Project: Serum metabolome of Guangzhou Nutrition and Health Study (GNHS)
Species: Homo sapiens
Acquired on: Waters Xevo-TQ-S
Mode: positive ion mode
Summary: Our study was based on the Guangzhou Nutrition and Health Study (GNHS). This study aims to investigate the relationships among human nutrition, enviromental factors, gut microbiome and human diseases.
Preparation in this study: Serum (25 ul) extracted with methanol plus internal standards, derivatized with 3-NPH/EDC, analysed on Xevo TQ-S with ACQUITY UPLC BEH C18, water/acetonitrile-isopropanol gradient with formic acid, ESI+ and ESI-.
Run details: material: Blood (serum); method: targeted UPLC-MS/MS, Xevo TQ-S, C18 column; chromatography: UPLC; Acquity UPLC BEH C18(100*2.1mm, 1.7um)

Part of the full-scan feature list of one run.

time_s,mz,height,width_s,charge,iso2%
346,431.110,2.4e4,2,-,-
357,419.110,3.1e5,3,-,-
359,401.100,1.3e4,3,-,-
359,389.100,3.7e6,3,-,-
361,431.110,2.5e4,2,-,-
364,401.100,1.7e4,4,-,-
371,389.100,2.8e4,1,-,-
